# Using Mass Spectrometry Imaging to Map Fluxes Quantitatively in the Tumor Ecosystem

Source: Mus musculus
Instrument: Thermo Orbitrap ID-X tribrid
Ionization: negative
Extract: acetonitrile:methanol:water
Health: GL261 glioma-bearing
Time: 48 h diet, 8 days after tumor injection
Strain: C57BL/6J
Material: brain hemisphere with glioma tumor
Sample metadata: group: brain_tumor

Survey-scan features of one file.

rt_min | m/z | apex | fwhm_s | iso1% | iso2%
11.79 | 93.001 | 3.7e4 | 14 | - | -
11.79 | 158.950 | 4.1e3 | 8 | - | -
11.79 | 102.056 | 3.3e3 | 41 | - | -
11.79 | 560.841 | 2.0e3 | 20 | - | -
11.82 | 87.009 | 5.7e3 | 39 | - | -
11.82 | 134.047 | 4.6e3 | 39 | - | -
11.82 | 91.031 | 4.5e3 | 8 | - | -
11.86 | 157.123 | 5.8e3 | 51 | - | -
11.86 | 584.937 | 2.3e3 | 80 | - | -
11.89 | 166.054 | 6.2e3 | 22 | - | -
11.89 | 138.935 | 4.9e3 | 78 | - | -
11.89 | 75.009 | 4.5e3 | 29 | - | -
11.89 | 74.025 | 2.3e3 | 16 | - | -
11.89 | 102.020 | 2.0e3 | 35 | - | -
11.92 | 107.934 | 5.1e3 | 27 | - | -
11.92 | 98.025 | 4.6e3 | 35 | - | -
11.92 | 724.831 | 3.9e3 | 47 | - | -
11.92 | 96.960 | 2.8e3 | 20 | - | -
11.95 | 99.020 | 4.0e3 | 25 | - | -
11.99 | 93.001 | 3.7e4 | 25 | - | -
11.99 | 93.019 | 6.4e3 | 99 | - | -
11.99 | 195.906 | 6.1e3 | 8 | - | -
11.99 | 154.947 | 5.9e3 | 10 | - | -
11.99 | 144.975 | 4.1e3 | 23 | - | -
11.99 | 91.040 | 3.3e3 | 18 | - | -
11.99 | 96.009 | 2.5e3 | 51 | - | -
11.99 | 114.936 | 2.2e3 | 51 | - | -
11.99 | 116.072 | 2.1e3 | 35 | - | -
12.02 | 95.980 | 7.9e3 | 21 | - | -
12.02 | 133.014 | 7.2e3 | 18 | - | -
12.02 | 166.054 | 6.8e3 | 21 | - | -
12.02 | 90.971 | 4.8e3 | 12 | - | -
12.02 | 92.025 | 4.2e3 | 21 | - | -
12.02 | 724.833 | 3.0e3 | 12 | - | -
12.02 | 116.035 | 2.3e3 | 8 | - | -
12.02 | 760.901 | 2.3e3 | 55 | - | -
12.02 | 179.056 | 2.2e3 | 29 | - | -
12.02 | 115.040 | 2.0e3 | 39 | - | -
12.05 | 125.900 | 5.8e3 | 29 | - | -
12.05 | 212.913 | 4.7e3 | 245 | - | -
12.05 | 130.087 | 3.6e3 | 37 | - | -
12.05 | 117.019 | 2.3e3 | 31 | - | -
12.08 | 90.028 | 4.4e3 | 12 | - | -
12.08 | 157.949 | 4.3e3 | 14 | - | -
12.08 | 80.965 | 2.8e3 | 19 | - | -
12.08 | 162.982 | 2.5e3 | 80 | - | -
12.12 | 158.950 | 5.2e3 | 74 | - | -
12.15 | 92.034 | 6.2e3 | 16 | - | -
12.15 | 157.123 | 5.5e3 | 16 | - | -
12.15 | 142.051 | 2.3e3 | 90 | - | -
12.15 | 124.040 | 2.0e3 | 27 | - | -
12.18 | 90.028 | 3.9e3 | 8 | - | -
12.18 | 99.020 | 3.6e3 | 8 | - | -
12.18 | 75.962 | 3.5e3 | 8 | - | -
12.18 | 91.040 | 3.3e3 | 14 | - | -
12.21 | 88.040 | 6.3e3 | 41 | - | -
12.21 | 144.975 | 3.9e3 | 14 | - | -
12.21 | 94.993 | 3.2e3 | 21 | - | -
12.21 | 93.009 | 2.4e3 | 51 | - | -
12.21 | 74.025 | 2.3e3 | 19 | - | -
12.25 | 93.000 | 6.6e3 | 45 | - | -
12.28 | 200.953 | 2.3e3 | 49 | - | -
12.28 | 214.933 | 1.9e3 | 43 | - | -
12.31 | 91.021 | 3.4e4 | 21 | - | -
12.31 | 94.980 | 3.0e4 | 8 | - | -
12.31 | 350.914 | 9.8e3 | 25 | - | -
12.31 | 76.969 | 7.4e3 | 31 | - | -
12.38 | 93.001 | 3.5e4 | 8 | - | -
12.38 | 175.960 | 6.8e3 | 10 | - | -
12.38 | 75.962 | 4.2e3 | 35 | - | -
12.38 | 91.040 | 3.5e3 | 16 | - | -
12.38 | 116.035 | 2.3e3 | 16 | - | -
12.38 | 236.920 | 2.2e3 | 39 | - | -
12.41 | 92.022 | 9.1e3 | 111 | - | -
12.41 | 166.054 | 6.0e3 | 8 | - | -
12.41 | 92.025 | 4.1e3 | 16 | - | -
12.41 | 230.914 | 3.8e3 | 243 | - | -
12.41 | 121.029 | 3.6e3 | 74 | - | -
12.41 | 107.934 | 3.4e3 | 14 | - | -
12.41 | 130.087 | 3.2e3 | 10 | - | -
12.41 | 116.959 | 2.3e3 | 33 | - | -
12.41 | 410.850 | 1.9e3 | 43 | - | -
12.44 | 372.890 | 6.3e3 | 272 | - | -
12.44 | 133.014 | 5.6e3 | 23 | - | -
12.44 | 144.975 | 5.1e3 | 27 | - | -
12.44 | 215.937 | 2.9e3 | 64 | - | -
12.44 | 74.025 | 2.6e3 | 10 | - | -
12.44 | 317.860 | 1.9e3 | 49 | - | -
12.47 | 94.980 | 3.1e4 | 23 | - | -
12.47 | 350.914 | 8.3e3 | 21 | - | -
12.47 | 374.879 | 7.2e3 | 74 | - | -
12.47 | 394.872 | 3.8e3 | 129 | - | -
12.47 | 388.868 | 2.2e3 | 105 | - | -
12.47 | 216.922 | 1.9e3 | 41 | - | -
12.51 | 166.054 | 6.1e3 | 10 | - | -
12.51 | 107.934 | 4.9e3 | 23 | - | -
12.51 | 148.040 | 3.1e3 | 80 | - | -
12.51 | 127.897 | 2.2e3 | 45 | - | -
12.54 | 92.034 | 3.2e4 | 31 | - | -
12.54 | 95.980 | 8.4e3 | 39 | - | -
12.54 | 75.009 | 3.9e3 | 8 | - | -
12.54 | 124.040 | 2.0e3 | 20 | - | -
12.57 | 76.970 | 3.9e4 | 33 | - | -
12.57 | 93.001 | 3.9e4 | 12 | - | -
12.57 | 128.035 | 1.2e4 | 297 | - | -
12.57 | 87.009 | 5.8e3 | 20 | - | -
12.57 | 99.020 | 4.5e3 | 59 | - | -
12.57 | 594.794 | 3.1e3 | 111 | - | -
12.57 | 396.860 | 2.4e3 | 33 | - | -
12.60 | 216.925 | 2.0e4 | 78 | - | -
12.60 | 117.929 | 5.1e3 | 8 | - | -
12.60 | 195.906 | 4.8e3 | 14 | - | -
12.60 | 172.958 | 4.3e3 | 33 | - | -
12.60 | 154.947 | 3.9e3 | 20 | - | -
12.60 | 179.056 | 2.2e3 | 27 | - | -
12.60 | 111.020 | 2.1e3 | 51 | - | -
12.60 | 202.079 | 2.0e3 | 113 | - | -
12.64 | 125.900 | 5.1e3 | 21 | - | -
12.64 | 85.030 | 4.4e3 | 25 | - | -
12.64 | 130.087 | 3.7e3 | 64 | - | -
12.64 | 121.029 | 3.3e3 | 43 | - | -
12.64 | 80.965 | 2.9e3 | 43 | - | -
12.64 | 117.019 | 2.6e3 | 33 | - | -
12.67 | 134.047 | 4.8e3 | 37 | - | -
12.70 | 166.054 | 6.2e3 | 21 | - | -
12.70 | 133.014 | 6.0e3 | 12 | - | -
12.70 | 94.992 | 5.5e3 | 14 | - | -
12.70 | 90.028 | 4.7e3 | 10 | - | -
12.70 | 102.056 | 3.2e3 | 14 | - | -
12.70 | 74.025 | 3.1e3 | 27 | - | -
12.70 | 129.056 | 2.2e3 | 27 | - | -
12.70 | 124.040 | 2.0e3 | 14 | - | -
12.73 | 123.902 | 1.4e4 | 160 | - | -
12.73 | 91.031 | 3.1e3 | 14 | - | -
12.77 | 91.040 | 3.6e3 | 18 | - | -
12.77 | 116.072 | 2.5e3 | 56 | - | -
12.83 | 94.993 | 6.6e3 | 18 | - | -
12.83 | 125.900 | 6.6e3 | 14 | - | -
12.83 | 178.051 | 4.1e3 | 33 | - | -
12.83 | 274.916 | 4.0e3 | 115 | - | -
12.83 | 396.861 | 2.4e3 | 23 | - | -
12.83 | 312.913 | 2.3e3 | 45 | - | -
12.83 | 560.841 | 1.9e3 | 12 | - | -
12.86 | 92.034 | 3.1e4 | 27 | - | -
12.86 | 234.936 | 1.5e4 | 84 | - | -
12.86 | 144.975 | 7.7e3 | 12 | - | -
12.86 | 88.040 | 6.8e3 | 41 | - | -
12.86 | 87.009 | 5.4e3 | 21 | - | -
12.86 | 94.001 | 2.7e3 | 35 | - | -
12.86 | 135.045 | 2.4e3 | 74 | - | -
12.86 | 117.019 | 2.3e3 | 18 | - | -
12.90 | 76.970 | 3.8e4 | 16 | - | -
12.90 | 436.841 | 3.9e3 | 51 | - | -
12.90 | 85.029 | 3.8e3 | 16 | - | -
12.90 | 96.960 | 3.2e3 | 47 | - | -
12.90 | 75.009 | 2.9e3 | 21 | - | -
12.93 | 175.960 | 6.5e3 | 12 | - | -
12.93 | 93.009 | 2.3e3 | 21 | - | -
12.96 | 394.885 | 1.9e4 | 23 | - | -
12.96 | 166.957 | 8.0e3 | 14 | - | -
12.96 | 570.848 | 7.5e3 | 78 | - | -
12.96 | 188.939 | 5.1e3 | 10 | - | -
12.96 | 278.887 | 3.5e3 | 18 | - | -
12.99 | 416.867 | 1.4e4 | 12 | - | -
12.99 | 76.969 | 7.6e3 | 14 | - | -
12.99 | 592.831 | 6.0e3 | 14 | - | -
12.99 | 100.985 | 5.0e3 | 10 | - | -
12.99 | 614.812 | 4.9e3 | 10 | - | -
12.99 | 636.795 | 3.8e3 | 8 | - | -
12.99 | 516.826 | 3.1e3 | 10 | - | -
12.99 | 494.845 | 2.5e3 | 16 | - | -
12.99 | 318.880 | 2.2e3 | 12 | - | -
13.03 | 144.975 | 3.0e4 | 10 | - | -
13.03 | 188.939 | 2.1e4 | 8 | - | -
13.03 | 438.849 | 7.0e3 | 12 | - | -
13.03 | 96.977 | 6.5e3 | 74 | - | -
13.03 | 157.123 | 4.9e3 | 57 | - | -
13.03 | 302.903 | 4.0e3 | 27 | - | -
13.03 | 102.056 | 3.4e3 | 31 | - | -
13.03 | 544.814 | 2.8e3 | 12 | - | -
13.03 | 154.947 | 2.6e3 | 18 | - | -
13.03 | 538.808 | 2.0e3 | 8 | - | -
13.06 | 105.936 | 1.2e4 | 181 | - | -
13.06 | 298.906 | 1.2e4 | 29 | - | -
13.06 | 184.967 | 7.8e3 | 10 | - | -
13.06 | 87.009 | 5.0e3 | 10 | - | -
13.06 | 90.028 | 4.8e3 | 20 | - | -
13.06 | 460.830 | 4.2e3 | 10 | - | -
13.06 | 75.962 | 3.8e3 | 16 | - | -
13.06 | 80.965 | 2.4e3 | 8 | - | -
13.06 | 335.876 | 2.1e3 | 8 | - | -
13.09 | 324.885 | 1.1e4 | 29 | - | -
13.09 | 364.877 | 9.4e3 | 27 | - | -
13.09 | 164.978 | 6.8e3 | 8 | - | -
13.09 | 399.849 | 6.3e3 | 8 | - | -
13.09 | 99.006 | 6.1e3 | 12 | - | -
13.09 | 470.842 | 5.5e3 | 23 | - | -
13.09 | 346.867 | 4.1e3 | 10 | - | -
13.09 | 84.991 | 3.8e3 | 12 | - | -
13.09 | 96.988 | 3.5e3 | 10 | - | -
13.09 | 91.031 | 3.4e3 | 12 | - | -
13.09 | 388.858 | 3.2e3 | 10 | - | -
13.09 | 419.846 | 2.7e3 | 8 | - | -
13.09 | 146.966 | 2.5e3 | 27 | - | -
13.09 | 114.936 | 2.2e3 | 21 | - | -
13.09 | 472.828 | 2.2e3 | 10 | - | -
13.09 | 287.899 | 2.1e3 | 21 | - | -
13.13 | 196.936 | 1.5e4 | 17 | - | -
13.13 | 89.024 | 1.3e4 | 12 | - | -
13.13 | 373.867 | 9.3e3 | 21 | - | -
13.13 | 430.849 | 8.9e3 | 19 | - | -
13.13 | 320.886 | 6.2e3 | 21 | - | -
13.13 | 150.962 | 5.4e3 | 10 | - | -
13.13 | 536.813 | 5.2e3 | 21 | - | -
13.13 | 452.832 | 3.5e3 | 16 | - | -
13.13 | 258.909 | 2.1e3 | 29 | - | -
13.16 | 164.978 | 1.8e4 | 6 | - | -
13.16 | 393.864 | 1.0e4 | 12 | - | -
13.16 | 426.850 | 8.3e3 | 17 | - | -
13.16 | 280.921 | 7.9e3 | 37 | - | -
13.16 | 340.881 | 6.1e3 | 14 | - | -
13.16 | 521.822 | 5.0e3 | 12 | - | -
13.16 | 446.845 | 4.5e3 | 19 | - | -
13.16 | 256.918 | 4.4e3 | 45 | - | -
13.16 | 242.944 | 2.1e3 | 33 | - | -
13.16 | 558.796 | 2.1e3 | 21 | - | -
13.16 | 468.839 | 2.0e3 | 17 | - | -
13.16 | 77.970 | 2.0e3 | 57 | - | -
13.16 | 525.809 | 1.9e3 | 12 | - | -
13.16 | 256.960 | 1.9e3 | 20 | - | -
13.19 | 347.886 | 3.1e4 | 19 | 5 | -
13.19 | 506.832 | 1.2e4 | 19 | - | -
13.19 | 190.955 | 8.8e3 | 8 | - | -
13.19 | 479.830 | 4.8e3 | 10 | - | -
13.19 | 278.942 | 4.0e3 | 33 | - | -
13.19 | 559.811 | 3.0e3 | 13 | - | -
13.19 | 718.764 | 2.8e3 | 17 | - | -
13.19 | 334.886 | 2.7e3 | 12 | - | -
13.19 | 143.033 | 2.2e3 | 19 | - | -
13.19 | 168.973 | 2.1e3 | 10 | - | -
13.19 | 642.781 | 2.0e3 | 13 | - | -
13.19 | 505.813 | 1.9e3 | 19 | - | -
13.22 | 166.955 | 3.1e4 | 12 | 19 | -
13.22 | 228.928 | 1.6e4 | 12 | - | -
13.22 | 612.795 | 9.8e3 | 13 | - | -
13.22 | 228.926 | 5.0e3 | 13 | - | -
13.25 | 162.959 | 2.2e4 | 19 | - | -
13.25 | 204.971 | 1.5e4 | 10 | - | -
13.25 | 294.898 | 8.6e3 | 10 | - | -
13.25 | 163.994 | 7.1e3 | 19 | - | -
13.25 | 98.022 | 6.3e3 | 19 | - | -
13.25 | 430.850 | 6.0e3 | 15 | - | -
13.25 | 546.824 | 5.2e3 | 15 | - | -
13.25 | 144.972 | 4.9e3 | 13 | - | -
13.25 | 99.043 | 4.0e3 | 21 | - | -
13.25 | 334.888 | 3.6e3 | 13 | - | -
13.25 | 416.899 | 3.3e3 | 17 | - | -
13.25 | 294.896 | 3.1e3 | 15 | - | -
13.25 | 74.991 | 2.4e3 | 75 | - | -
13.25 | 585.797 | 2.4e3 | 17 | - | -
13.25 | 368.384 | 2.4e3 | 15 | 35 | -
13.25 | 638.778 | 2.0e3 | 17 | - | -
13.25 | 605.791 | 1.9e3 | 12 | - | -
13.29 | 93.001 | 3.4e4 | 11 | - | -
13.29 | 150.962 | 2.5e4 | 17 | - | -
13.29 | 440.861 | 2.1e4 | 17 | - | -
13.29 | 99.006 | 2.0e4 | 19 | - | -
13.29 | 84.991 | 1.8e4 | 19 | - | -
13.29 | 202.953 | 1.4e4 | 15 | - | -
13.29 | 218.921 | 1.3e4 | 23 | - | -
13.29 | 138.999 | 6.5e3 | 17 | - | -
13.29 | 310.935 | 5.8e3 | 17 | - | -
13.29 | 296.919 | 5.6e3 | 13 | - | -
13.29 | 824.730 | 4.7e3 | 17 | - | -
13.29 | 142.996 | 4.1e3 | 23 | - | -
13.29 | 75.962 | 3.8e3 | 55 | - | -
13.29 | 264.926 | 3.7e3 | 21 | - | -
13.29 | 356.904 | 3.5e3 | 19 | - | -
13.29 | 314.900 | 3.3e3 | 19 | - | -
13.29 | 168.973 | 3.2e3 | 11 | - | -
13.29 | 171.960 | 3.1e3 | 15 | - | -
13.29 | 100.002 | 3.0e3 | 15 | - | -
13.29 | 362.891 | 2.7e3 | 15 | - | -
13.29 | 579.812 | 2.6e3 | 11 | - | -
13.29 | 181.009 | 2.5e3 | 17 | - | -
13.29 | 536.817 | 2.3e3 | 13 | - | -
13.29 | 402.884 | 2.2e3 | 10 | - | -
13.29 | 182.005 | 2.1e3 | 17 | - | -
13.32 | 367.882 | 2.8e4 | 15 | - | -
13.32 | 272.922 | 2.8e4 | 15 | - | -
13.32 | 96.988 | 2.3e4 | 15 | - | -
13.32 | 236.931 | 1.6e4 | 33 | - | -
13.32 | 506.834 | 1.5e4 | 10 | - | -
13.32 | 612.799 | 1.3e4 | 10 | - | -
13.32 | 140.978 | 1.3e4 | 19 | - | -
13.32 | 270.943 | 1.0e4 | 15 | - | -
13.32 | 256.927 | 1.0e4 | 15 | - | -
13.32 | 294.899 | 9.5e3 | 6 | - | -
13.32 | 182.989 | 7.6e3 | 23 | - | -
13.32 | 203.987 | 7.1e3 | 15 | - | -
13.32 | 269.959 | 6.7e3 | 15 | - | -
13.32 | 173.496 | 6.3e3 | 37 | - | -
13.32 | 521.825 | 5.5e3 | 10 | - | -
13.32 | 546.828 | 5.0e3 | 11 | - | -
13.32 | 484.850 | 4.8e3 | 17 | - | -
13.32 | 182.931 | 4.6e3 | 10 | - | -
13.32 | 340.882 | 4.5e3 | 10 | - | -
13.32 | 376.907 | 4.4e3 | 17 | - | -
13.32 | 145.979 | 4.3e3 | 21 | - | -
13.32 | 128.980 | 4.3e3 | 19 | - | -
13.32 | 87.009 | 4.2e3 | 19 | - | -
13.32 | 824.718 | 3.9e3 | 17 | - | -
13.32 | 206.950 | 3.5e3 | 11 | - | -
13.32 | 250.940 | 3.4e3 | 19 | - | -
13.32 | 479.833 | 3.2e3 | 19 | - | -
13.32 | 101.989 | 3.2e3 | 23 | - | -
13.32 | 559.816 | 2.9e3 | 10 | - | -
13.32 | 228.958 | 2.8e3 | 19 | - | -
13.32 | 348.387 | 2.7e3 | 19 | - | -
13.32 | 124.983 | 2.6e3 | 17 | - | -
13.32 | 75.009 | 2.6e3 | 27 | - | -
13.32 | 164.964 | 2.5e3 | 13 | - | -
13.32 | 244.963 | 2.3e3 | 13 | - | -
13.32 | 309.951 | 2.3e3 | 13 | - | -
13.32 | 440.887 | 2.1e3 | 8 | - | -
13.35 | 91.031 | 2.8e3 | 13 | - | -
13.38 | 204.913 | 1.3e4 | 10 | - | -
13.38 | 146.980 | 2.5e3 | 21 | - | -
13.41 | 182.931 | 2.8e4 | 6 | - | -
13.41 | 138.941 | 1.0e4 | 8 | - | -
13.41 | 355.873 | 4.3e3 | 8 | - | -
13.41 | 375.869 | 3.6e3 | 6 | - | -
13.41 | 121.029 | 2.6e3 | 23 | - | -
13.41 | 180.951 | 2.5e3 | 12 | - | -
13.45 | 93.001 | 3.8e4 | 10 | - | -
13.45 | 244.906 | 3.8e4 | 10 | - | -
13.45 | 310.878 | 2.0e4 | 8 | - | -
13.45 | 416.842 | 1.5e4 | 10 | - | -
13.45 | 350.870 | 1.4e4 | 10 | - | -
13.45 | 105.936 | 1.2e4 | 50 | - | -
13.45 | 178.934 | 1.0e4 | 6 | - | -
13.45 | 94.990 | 6.1e3 | 31 | - | -
13.45 | 83.025 | 5.4e3 | 23 | - | -
13.45 | 408.855 | 4.6e3 | 10 | - | -
13.45 | 456.835 | 4.2e3 | 6 | - | -
13.45 | 284.898 | 3.2e3 | 10 | - | -
13.45 | 148.040 | 3.1e3 | 23 | - | -
13.45 | 246.904 | 2.3e3 | 8 | - | -
13.45 | 446.824 | 1.9e3 | 8 | - | -
13.48 | 116.959 | 1.6e4 | 15 | - | -
13.48 | 326.851 | 1.5e4 | 10 | - | -
13.48 | 432.816 | 9.2e3 | 8 | - | -
13.48 | 366.844 | 8.7e3 | 8 | - | -
13.48 | 274.887 | 7.6e3 | 10 | - | -
13.48 | 158.970 | 5.5e3 | 10 | - | -
13.48 | 93.000 | 4.5e3 | 8 | - | -
13.48 | 288.896 | 4.3e3 | 10 | - | -
13.48 | 144.954 | 4.3e3 | 10 | - | -
13.48 | 340.859 | 4.0e3 | 8 | - | -
13.48 | 100.964 | 3.9e3 | 12 | - | -
13.48 | 114.980 | 3.7e3 | 19 | - | -
13.48 | 206.911 | 2.9e3 | 12 | - | -
13.48 | 127.897 | 2.4e3 | 55 | - | -
13.48 | 266.914 | 2.4e3 | 10 | - | -
13.48 | 314.880 | 1.9e3 | 8 | - | -
13.51 | 72.969 | 3.5e4 | 8 | - | -
13.51 | 138.941 | 3.5e4 | 8 | - | -
13.51 | 260.880 | 2.1e4 | 10 | - | -
13.51 | 198.904 | 1.6e4 | 8 | - | -
13.51 | 72.969 | 5.1e3 | 14 | - | -
13.51 | 382.818 | 4.7e3 | 10 | - | -
13.51 | 304.869 | 4.2e3 | 10 | - | -
13.51 | 448.790 | 3.6e3 | 8 | - | -
13.51 | 244.932 | 3.5e3 | 12 | - | -
13.51 | 356.833 | 2.4e3 | 10 | - | -
13.51 | 200.942 | 2.2e3 | 12 | - | -
13.51 | 140.940 | 1.9e3 | 10 | - | -
13.51 | 396.825 | 1.9e3 | 8 | - | -
13.54 | 342.825 | 1.3e4 | 8 | - | -
13.54 | 180.952 | 8.8e3 | 12 | - | -
13.54 | 154.915 | 8.7e3 | 10 | - | -
13.54 | 290.861 | 6.6e3 | 28 | - | -
13.54 | 76.969 | 6.1e3 | 10 | - | -
13.54 | 234.895 | 5.5e3 | 14 | - | -
13.54 | 125.900 | 5.3e3 | 33 | - | -
13.54 | 282.888 | 4.7e3 | 10 | - | -
13.54 | 166.936 | 4.5e3 | 14 | - | -
13.54 | 398.792 | 3.9e3 | 8 | - | -
13.54 | 464.764 | 3.2e3 | 8 | - | -
13.54 | 262.878 | 2.8e3 | 10 | - | -
13.54 | 344.823 | 2.1e3 | 6 | - | -
13.58 | 276.854 | 2.0e4 | 16 | - | -
13.58 | 358.799 | 1.1e4 | 14 | - | -
13.58 | 194.908 | 6.8e3 | 14 | - | -
13.58 | 320.843 | 5.7e3 | 14 | - | -
13.58 | 278.852 | 4.2e3 | 12 | - | -
13.58 | 372.806 | 3.7e3 | 24 | - | -
13.58 | 420.800 | 3.6e3 | 18 | - | -
13.58 | 414.766 | 3.4e3 | 16 | - | -
13.58 | 480.737 | 3.3e3 | 10 | - | -
